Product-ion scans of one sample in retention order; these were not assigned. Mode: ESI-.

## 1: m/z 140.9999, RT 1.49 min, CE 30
strong (>30%): 103.0551 93.9449 71.0006

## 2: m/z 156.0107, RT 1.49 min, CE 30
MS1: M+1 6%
strong (>30%): 156.0108 92.0489
weak (<5%): 78.9716

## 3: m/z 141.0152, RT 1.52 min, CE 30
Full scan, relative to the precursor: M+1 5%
strong (>30%): 115.7181 76.1209

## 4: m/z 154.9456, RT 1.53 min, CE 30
strong (>30%): 154.9456

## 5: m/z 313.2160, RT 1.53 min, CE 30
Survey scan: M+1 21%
strong (>30%): 313.2159
weak (<5%): 78.3019

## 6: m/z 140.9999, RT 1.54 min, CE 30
strong (>30%): 72.3941

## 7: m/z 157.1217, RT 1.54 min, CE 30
strong (>30%): 157.1217 113.9247
medium (5-30%): 98.9377 96.9746 93.0522
weak (<5%): 133.0526 113.0956

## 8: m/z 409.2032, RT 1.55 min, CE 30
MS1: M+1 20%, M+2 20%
strong (>30%): 391.2322 313.2159

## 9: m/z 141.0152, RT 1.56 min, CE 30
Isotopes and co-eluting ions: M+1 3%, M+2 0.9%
strong (>30%): 141.0189 122.5711 111.1092 91.3371

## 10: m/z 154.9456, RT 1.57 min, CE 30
strong (>30%): 154.9456
weak (<5%): 86.0086 83.0321 76.9641 72.9917

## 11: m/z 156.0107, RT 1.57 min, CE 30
strong (>30%): 156.0108 92.0489
weak (<5%): 79.9796

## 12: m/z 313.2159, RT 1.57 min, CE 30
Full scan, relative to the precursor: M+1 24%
strong (>30%): 313.2158
weak (<5%): 78.3018

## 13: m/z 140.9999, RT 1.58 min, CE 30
strong (>30%): 121.5127 85.0144 74.3319

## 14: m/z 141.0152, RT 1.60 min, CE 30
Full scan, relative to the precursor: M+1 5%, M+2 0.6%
strong (>30%): 112.8943 85.6320 79.6673 74.6050

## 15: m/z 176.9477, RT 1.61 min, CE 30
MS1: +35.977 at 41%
strong (>30%): 156.9414
medium (5-30%): 176.9479 158.9369 94.9789

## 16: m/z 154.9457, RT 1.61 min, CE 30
strong (>30%): 154.9456
weak (<5%): 76.9688

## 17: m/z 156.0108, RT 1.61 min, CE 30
strong (>30%): 156.0108 92.0489

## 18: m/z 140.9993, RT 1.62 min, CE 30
strong (>30%): 136.0350 111.7382 93.7960 91.1941 72.8652

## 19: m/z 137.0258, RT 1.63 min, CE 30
strong (>30%): 94.9788
medium (5-30%): 125.4951 87.6582 76.9683

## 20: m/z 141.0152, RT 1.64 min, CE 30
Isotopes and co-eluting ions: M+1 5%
strong (>30%): 141.0181 112.4684 96.6324 92.9008

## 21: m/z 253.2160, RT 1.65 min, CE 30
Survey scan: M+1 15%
strong (>30%): 253.2160
weak (<5%): 198.5789

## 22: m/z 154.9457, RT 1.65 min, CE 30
strong (>30%): 154.9456
weak (<5%): 72.9913

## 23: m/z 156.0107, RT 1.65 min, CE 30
strong (>30%): 156.0107 92.0489
weak (<5%): 78.9718

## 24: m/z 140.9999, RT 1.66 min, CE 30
strong (>30%): 102.5284 70.3733

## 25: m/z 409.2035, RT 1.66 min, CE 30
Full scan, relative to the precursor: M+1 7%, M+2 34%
strong (>30%): 391.2325 313.2161

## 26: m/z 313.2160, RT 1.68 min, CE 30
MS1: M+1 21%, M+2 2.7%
strong (>30%): 313.2158
weak (<5%): 313.3038 313.2838 313.1029

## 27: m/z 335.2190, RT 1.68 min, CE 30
strong (>30%): 253.2162 161.0228
medium (5-30%): 335.2186 179.0343 173.0445 135.0436 93.0326

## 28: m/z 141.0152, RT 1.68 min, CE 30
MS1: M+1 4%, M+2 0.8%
strong (>30%): 106.6182 71.4286

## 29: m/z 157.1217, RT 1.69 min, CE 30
strong (>30%): 157.1217 113.9247
medium (5-30%): 98.9375 93.0522
weak (<5%): 98.9707 96.9747

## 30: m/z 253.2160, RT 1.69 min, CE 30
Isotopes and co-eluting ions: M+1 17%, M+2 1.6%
strong (>30%): 253.2160
weak (<5%): 253.2790 253.1343

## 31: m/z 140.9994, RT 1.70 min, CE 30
strong (>30%): 112.9063 104.9275 93.0557

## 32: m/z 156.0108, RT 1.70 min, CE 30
strong (>30%): 156.0107 92.0488
weak (<5%): 78.9718

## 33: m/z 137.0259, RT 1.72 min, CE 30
strong (>30%): 94.9789
medium (5-30%): 133.2362 110.8392 102.3756 76.9685

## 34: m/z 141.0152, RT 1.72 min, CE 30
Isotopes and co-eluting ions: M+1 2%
strong (>30%): 141.0190 95.7206 83.1525 75.9229

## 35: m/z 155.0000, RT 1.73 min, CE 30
strong (>30%): 76.9685 72.9915

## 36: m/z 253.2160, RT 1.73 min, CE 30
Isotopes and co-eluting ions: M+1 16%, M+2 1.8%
strong (>30%): 253.2160
weak (<5%): 235.2045

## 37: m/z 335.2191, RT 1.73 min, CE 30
strong (>30%): 253.2160 161.0228
medium (5-30%): 335.2201 179.0333 173.0433 135.0436

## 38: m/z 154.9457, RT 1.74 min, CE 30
strong (>30%): 154.9456
weak (<5%): 72.9915

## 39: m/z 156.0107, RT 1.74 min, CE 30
strong (>30%): 156.0107 92.0489

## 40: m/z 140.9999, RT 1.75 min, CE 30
strong (>30%): 108.8553 75.9750

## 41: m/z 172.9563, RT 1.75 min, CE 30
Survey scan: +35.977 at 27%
strong (>30%): 154.9456
medium (5-30%): 172.9563

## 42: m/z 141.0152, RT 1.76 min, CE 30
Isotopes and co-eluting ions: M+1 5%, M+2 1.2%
strong (>30%): 102.7316 98.9539

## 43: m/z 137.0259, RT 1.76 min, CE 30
strong (>30%): 94.9788
medium (5-30%): 134.8403 117.7838 76.9683

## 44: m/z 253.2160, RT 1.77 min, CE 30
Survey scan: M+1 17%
strong (>30%): 253.2160
weak (<5%): 235.2058

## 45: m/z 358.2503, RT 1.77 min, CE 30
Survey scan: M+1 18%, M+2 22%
strong (>30%): 298.1258 184.0418
medium (5-30%): 203.0922 195.6233

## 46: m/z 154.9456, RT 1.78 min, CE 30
strong (>30%): 154.9456

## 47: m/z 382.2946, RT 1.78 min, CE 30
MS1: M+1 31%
strong (>30%): 212.0968 201.2499 108.3758 74.3333

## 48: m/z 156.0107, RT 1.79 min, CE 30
strong (>30%): 156.0107 92.0489
weak (<5%): 79.9796

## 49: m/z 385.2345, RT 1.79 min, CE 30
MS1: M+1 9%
strong (>30%): 303.2313
medium (5-30%): 385.2347 259.2428 198.5834

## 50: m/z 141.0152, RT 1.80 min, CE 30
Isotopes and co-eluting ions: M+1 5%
strong (>30%): 141.0192 120.1054 94.0144 75.0770

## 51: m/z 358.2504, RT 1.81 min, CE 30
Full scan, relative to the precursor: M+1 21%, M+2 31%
strong (>30%): 298.1299 184.0419
medium (5-30%): 239.2321 140.8585

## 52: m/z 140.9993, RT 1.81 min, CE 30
strong (>30%): 138.0976 103.5344 81.0548

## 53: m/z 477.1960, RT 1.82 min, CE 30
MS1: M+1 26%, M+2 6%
strong (>30%): 303.2318 172.9564 154.9456
medium (5-30%): 203.0954
weak (<5%): 394.8490 159.0031

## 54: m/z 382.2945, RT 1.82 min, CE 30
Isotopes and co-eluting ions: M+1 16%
strong (>30%): 149.3973 133.5867 96.6269 92.6481

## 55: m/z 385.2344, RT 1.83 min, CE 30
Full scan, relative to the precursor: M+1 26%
strong (>30%): 303.2315
medium (5-30%): 385.2349
weak (<5%): 304.2199 259.2415 162.1423

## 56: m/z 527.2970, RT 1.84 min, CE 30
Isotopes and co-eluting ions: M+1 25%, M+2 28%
strong (>30%): 377.9112 320.8043 217.9797 141.8491 139.9013 133.1319 121.9333 113.9089

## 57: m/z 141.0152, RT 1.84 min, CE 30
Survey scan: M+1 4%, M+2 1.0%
strong (>30%): 141.0190 113.2124 108.7189 105.7900

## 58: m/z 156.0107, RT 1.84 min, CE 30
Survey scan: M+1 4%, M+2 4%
strong (>30%): 156.0108 92.0489

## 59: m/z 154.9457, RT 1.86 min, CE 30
strong (>30%): 154.9457
weak (<5%): 72.9912

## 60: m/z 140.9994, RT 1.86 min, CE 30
strong (>30%): 130.2708 124.6769 118.7778 109.8538 105.4425 81.5302

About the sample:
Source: Homo sapiens
Acquired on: Thermo Q Exactive Plus Orbitrap
Study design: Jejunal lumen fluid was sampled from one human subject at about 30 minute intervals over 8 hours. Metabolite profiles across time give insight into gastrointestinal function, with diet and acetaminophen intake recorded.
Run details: method: CSH, negative mode; time: time point 13; material: jejunum lumen supernatant; factor: Time point 13
Data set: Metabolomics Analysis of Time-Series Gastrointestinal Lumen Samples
